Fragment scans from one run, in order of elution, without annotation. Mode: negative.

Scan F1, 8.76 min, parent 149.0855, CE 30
- MAJOR [> 40 %]: 130.0692 / 149.0866
- MODERATE [10–40 %]: 52.1840 / 52.2480 / 86.9615

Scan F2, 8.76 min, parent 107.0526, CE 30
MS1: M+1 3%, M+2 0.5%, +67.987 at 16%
- MAJOR [> 40 %]: 73.0138 / 75.0294
- MODERATE [10–40 %]: 107.0526

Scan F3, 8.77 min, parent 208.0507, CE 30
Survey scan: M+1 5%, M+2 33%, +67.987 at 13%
- MAJOR [> 40 %]: 150.0918
- MINOR [≤ 10 %]: 131.0749 / 208.0506

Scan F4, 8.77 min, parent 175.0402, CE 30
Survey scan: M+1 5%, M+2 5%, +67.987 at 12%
- MAJOR [> 40 %]: 107.0526
- MINOR [≤ 10 %]: 73.0138 / 75.0295 / 146.9595

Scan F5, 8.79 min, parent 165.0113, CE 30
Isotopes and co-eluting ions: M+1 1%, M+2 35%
- MAJOR [> 40 %]: 107.0526
- MINOR [≤ 10 %]: 73.0138 / 75.0294 / 121.0279 / 165.0119

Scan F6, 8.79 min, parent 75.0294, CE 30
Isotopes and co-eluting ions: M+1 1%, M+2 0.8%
- MAJOR [> 40 %]: 75.0295
- MINOR [≤ 10 %]: 68.9677

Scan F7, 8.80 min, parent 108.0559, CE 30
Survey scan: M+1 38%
- MAJOR [> 40 %]: 74.0173 / 75.0296 / 76.0327 / 108.0561
- MINOR [≤ 10 %]: 74.0115

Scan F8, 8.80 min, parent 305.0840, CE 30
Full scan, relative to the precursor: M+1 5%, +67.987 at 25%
- MAJOR [> 40 %]: 107.0524 / 237.0967
- MODERATE [10–40 %]: 196.9489
- MINOR [≤ 10 %]: 175.0403

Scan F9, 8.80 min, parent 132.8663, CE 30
- MAJOR [> 40 %]: 132.8663
- MINOR [≤ 10 %]: 58.0852 / 69.6886 / 70.2790 / 81.2554

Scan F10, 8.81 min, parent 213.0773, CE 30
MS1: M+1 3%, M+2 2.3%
- MAJOR [> 40 %]: 213.0770
- MODERATE [10–40 %]: 64.9687
- MINOR [≤ 10 %]: 63.9609 / 142.0033 / 145.0606 / 147.0989 / 149.1152 / 157.0281 / 197.9915

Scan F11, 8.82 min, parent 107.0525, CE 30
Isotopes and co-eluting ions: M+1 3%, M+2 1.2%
- MAJOR [> 40 %]: 75.0295
- MODERATE [10–40 %]: 73.0138 / 107.0526

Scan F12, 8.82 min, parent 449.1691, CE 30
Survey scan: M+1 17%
- MAJOR [> 40 %]: 107.0526
- MODERATE [10–40 %]: 113.0228 / 161.0437
- MINOR [≤ 10 %]: 73.0138 / 75.0294

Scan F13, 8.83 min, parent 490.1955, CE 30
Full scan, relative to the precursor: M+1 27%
- MAJOR [> 40 %]: 107.0528
- MODERATE [10–40 %]: 55.0511 / 101.0230 / 161.0436 / 186.7865 / 206.0414 / 206.1859 / 233.0786 / 262.0929

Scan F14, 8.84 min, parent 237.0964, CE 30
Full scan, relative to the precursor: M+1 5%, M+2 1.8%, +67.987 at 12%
- MAJOR [> 40 %]: 107.0526
- MODERATE [10–40 %]: 237.0961
- MINOR [≤ 10 %]: 73.0138 / 75.0295

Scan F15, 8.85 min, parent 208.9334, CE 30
- MAJOR [> 40 %]: 151.0756
- MODERATE [10–40 %]: 67.7552 / 86.4491 / 149.0633 / 173.0585

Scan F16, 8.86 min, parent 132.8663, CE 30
- MAJOR [> 40 %]: 132.8663
- MINOR [≤ 10 %]: 55.2506 / 60.2402

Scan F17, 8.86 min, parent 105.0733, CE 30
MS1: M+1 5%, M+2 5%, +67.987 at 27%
- MAJOR [> 40 %]: 105.0732
- MINOR [≤ 10 %]: 95.6940

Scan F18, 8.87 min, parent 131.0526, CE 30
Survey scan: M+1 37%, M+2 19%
- MAJOR [> 40 %]: 131.0526
- MINOR [≤ 10 %]: 57.5669 / 70.0284 / 74.5455 / 114.0184

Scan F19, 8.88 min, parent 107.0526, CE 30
- MAJOR [> 40 %]: 73.0137 / 75.0294
- MODERATE [10–40 %]: 59.9648 / 69.0042 / 107.0528

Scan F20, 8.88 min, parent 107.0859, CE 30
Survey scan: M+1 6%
- MAJOR [> 40 %]: 73.0138 / 75.0296 / 107.0855

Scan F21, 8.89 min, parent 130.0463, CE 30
- MAJOR [> 40 %]: 130.0462
- MINOR [≤ 10 %]: 58.6579 / 64.9563 / 67.6568

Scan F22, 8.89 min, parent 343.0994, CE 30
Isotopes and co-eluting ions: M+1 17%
- MAJOR [> 40 %]: 149.0631
- MODERATE [10–40 %]: 105.0733
- MINOR [≤ 10 %]: 130.0466 / 131.0526 / 171.0455 / 343.0999

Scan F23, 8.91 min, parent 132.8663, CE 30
- MAJOR [> 40 %]: 132.8662
- MINOR [≤ 10 %]: 59.0118 / 69.8225 / 80.7086

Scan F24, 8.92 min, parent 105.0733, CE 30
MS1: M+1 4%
- MAJOR [> 40 %]: 105.0732
- MINOR [≤ 10 %]: 53.4513 / 53.9151 / 54.8380 / 58.2858 / 58.8631 / 67.4232

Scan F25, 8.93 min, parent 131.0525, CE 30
- MAJOR [> 40 %]: 131.0527
- MODERATE [10–40 %]: 114.0182
- MINOR [≤ 10 %]: 118.0909

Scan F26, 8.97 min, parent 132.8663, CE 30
- MAJOR [> 40 %]: 132.8663
- MINOR [≤ 10 %]: 60.1876 / 60.9263 / 64.7496 / 86.0234 / 122.6832

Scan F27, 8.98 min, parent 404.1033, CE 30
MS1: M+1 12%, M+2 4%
- MAJOR [> 40 %]: 61.9868

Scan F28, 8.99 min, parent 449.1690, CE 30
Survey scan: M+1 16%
- MAJOR [> 40 %]: 107.0526
- MINOR [≤ 10 %]: 161.0444

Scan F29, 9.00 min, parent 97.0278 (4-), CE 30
- MAJOR [> 40 %]: 69.0331 / 97.0281
- MODERATE [10–40 %]: 58.0213 / 78.9575 / 92.3617 / 92.7865 / 101.3266 / 105.8215 / 124.7933 / 179.9529 / 259.8731 / 293.0670

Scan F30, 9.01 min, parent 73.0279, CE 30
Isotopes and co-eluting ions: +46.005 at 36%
- MAJOR [> 40 %]: 54.5836

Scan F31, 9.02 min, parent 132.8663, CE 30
- MAJOR [> 40 %]: 132.8662
- MINOR [≤ 10 %]: 56.0383 / 64.0317 / 121.0092

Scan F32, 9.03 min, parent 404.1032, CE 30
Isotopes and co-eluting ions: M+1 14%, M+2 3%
- MAJOR [> 40 %]: 61.9868

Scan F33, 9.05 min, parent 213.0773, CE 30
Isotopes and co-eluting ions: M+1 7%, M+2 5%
- MAJOR [> 40 %]: 213.0770
- MODERATE [10–40 %]: 64.9687 / 149.1148
- MINOR [≤ 10 %]: 61.9731 / 63.9609 / 140.9995 / 147.0989 / 165.0995 / 197.9906

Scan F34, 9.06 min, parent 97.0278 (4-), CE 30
- MAJOR [> 40 %]: 69.0330 / 97.0281
- MODERATE [10–40 %]: 52.5433 / 61.4710 / 65.4266 / 66.3713 / 71.2092 / 78.9577 / 113.8351 / 155.5991 / 253.3379 / 356.7177

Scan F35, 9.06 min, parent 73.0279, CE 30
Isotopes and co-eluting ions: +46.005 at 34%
- MAJOR [> 40 %]: 51.9164 / 64.4156 / 65.5932

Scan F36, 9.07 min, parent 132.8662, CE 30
- MAJOR [> 40 %]: 132.8663
- MINOR [≤ 10 %]: 52.2793 / 68.9369 / 72.7244 / 93.2482 / 121.1236

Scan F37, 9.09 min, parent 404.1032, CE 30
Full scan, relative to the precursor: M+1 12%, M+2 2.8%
- MAJOR [> 40 %]: 61.9868
- MINOR [≤ 10 %]: 197.1267

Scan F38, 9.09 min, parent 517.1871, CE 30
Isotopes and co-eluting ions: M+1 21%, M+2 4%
- MAJOR [> 40 %]: 131.0446 / 175.0711
- MODERATE [10–40 %]: 74.0230
- MINOR [≤ 10 %]: 85.0390

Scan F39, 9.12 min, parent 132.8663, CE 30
- MAJOR [> 40 %]: 132.8663
- MINOR [≤ 10 %]: 82.0663 / 89.4912

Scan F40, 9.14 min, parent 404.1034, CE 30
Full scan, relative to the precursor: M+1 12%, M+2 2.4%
- MAJOR [> 40 %]: 61.9868
- MINOR [≤ 10 %]: 197.9695

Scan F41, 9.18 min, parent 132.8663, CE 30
- MAJOR [> 40 %]: 132.8662
- MINOR [≤ 10 %]: 58.0450 / 70.9370 / 108.1387

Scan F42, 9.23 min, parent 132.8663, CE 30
- MAJOR [> 40 %]: 132.8663
- MINOR [≤ 10 %]: 65.2965 / 97.0328 / 100.7315

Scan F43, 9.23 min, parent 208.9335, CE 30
- MAJOR [> 40 %]: 64.4437 / 84.7102 / 93.0342 / 97.5494 / 97.6090 / 148.0799 / 169.9316

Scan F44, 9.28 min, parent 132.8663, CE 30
- MAJOR [> 40 %]: 132.8663
- MINOR [≤ 10 %]: 72.7853 / 79.4333 / 102.5524

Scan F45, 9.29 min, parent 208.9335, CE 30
- MAJOR [> 40 %]: 58.7576 / 74.7079 / 81.0733 / 89.6357 / 205.7431

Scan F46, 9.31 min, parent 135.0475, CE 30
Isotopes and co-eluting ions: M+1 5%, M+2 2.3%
- MAJOR [> 40 %]: 91.0575
- MODERATE [10–40 %]: 117.0149 / 135.0479

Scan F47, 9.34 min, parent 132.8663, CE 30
- MAJOR [> 40 %]: 132.8663
- MINOR [≤ 10 %]: 77.6030 / 82.2170 / 124.1492

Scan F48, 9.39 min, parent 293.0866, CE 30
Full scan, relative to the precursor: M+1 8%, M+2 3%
- MAJOR [> 40 %]: 135.0475
- MODERATE [10–40 %]: 157.0294 / 225.0174
- MINOR [≤ 10 %]: 91.0579

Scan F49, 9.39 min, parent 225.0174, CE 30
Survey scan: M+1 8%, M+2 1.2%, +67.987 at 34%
- MAJOR [> 40 %]: 157.0294
- MINOR [≤ 10 %]: 74.0311 / 225.0179

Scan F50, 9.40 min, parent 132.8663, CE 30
- MAJOR [> 40 %]: 132.8663
- MINOR [≤ 10 %]: 59.0664 / 61.9440 / 73.0312 / 89.0422 / 98.8649

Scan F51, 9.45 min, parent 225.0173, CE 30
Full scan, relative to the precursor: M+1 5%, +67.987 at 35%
- MAJOR [> 40 %]: 157.0295
- MODERATE [10–40 %]: 88.0387
- MINOR [≤ 10 %]: 225.0184

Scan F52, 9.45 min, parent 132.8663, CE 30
- MAJOR [> 40 %]: 132.8663
- MINOR [≤ 10 %]: 61.2179 / 65.9139 / 68.3810 / 123.1549

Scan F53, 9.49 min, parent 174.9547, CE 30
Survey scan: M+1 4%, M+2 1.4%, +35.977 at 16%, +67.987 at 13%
- MAJOR [> 40 %]: 146.9595
- MODERATE [10–40 %]: 118.9651
- MINOR [≤ 10 %]: 174.9551

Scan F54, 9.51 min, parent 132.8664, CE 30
- MAJOR [> 40 %]: 132.8663
- MINOR [≤ 10 %]: 60.0994 / 60.5327

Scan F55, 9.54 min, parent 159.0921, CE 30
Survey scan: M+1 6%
- MAJOR [> 40 %]: 159.0921
- MODERATE [10–40 %]: 96.0634 / 140.0527
- MINOR [≤ 10 %]: 73.0136 / 96.0696 / 97.0695 / 106.9222 / 112.0800 / 115.1021 / 130.9823 / 141.0590

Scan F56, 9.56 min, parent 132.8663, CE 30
- MAJOR [> 40 %]: 132.8662
- MINOR [≤ 10 %]: 98.0155 / 123.7890

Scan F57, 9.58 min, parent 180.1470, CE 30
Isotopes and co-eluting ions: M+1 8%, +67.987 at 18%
- MAJOR [> 40 %]: 138.1249
- MODERATE [10–40 %]: 180.1469
- MINOR [≤ 10 %]: 163.1199

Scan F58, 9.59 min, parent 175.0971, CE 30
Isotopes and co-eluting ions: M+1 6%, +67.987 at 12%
- MAJOR [> 40 %]: 131.0810
- MODERATE [10–40 %]: 146.9596
- MINOR [≤ 10 %]: 175.0969

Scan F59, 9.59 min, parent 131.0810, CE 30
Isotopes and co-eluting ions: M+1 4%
- MAJOR [> 40 %]: 131.0811
- MINOR [≤ 10 %]: 90.1176 / 101.5990

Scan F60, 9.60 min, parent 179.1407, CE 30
- MAJOR [> 40 %]: 137.1187
- MINOR [≤ 10 %]: 59.0122 / 85.0278 / 131.0333 / 138.1255 / 161.0442 / 162.1140 / 179.1400

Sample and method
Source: Homo sapiens
Acquired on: Thermo Q Exactive Plus Orbitrap
Sample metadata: material: jejunum lumen supernatant; time: time point 19; method: HILIC, negative mode; factor: Time point 19
Study: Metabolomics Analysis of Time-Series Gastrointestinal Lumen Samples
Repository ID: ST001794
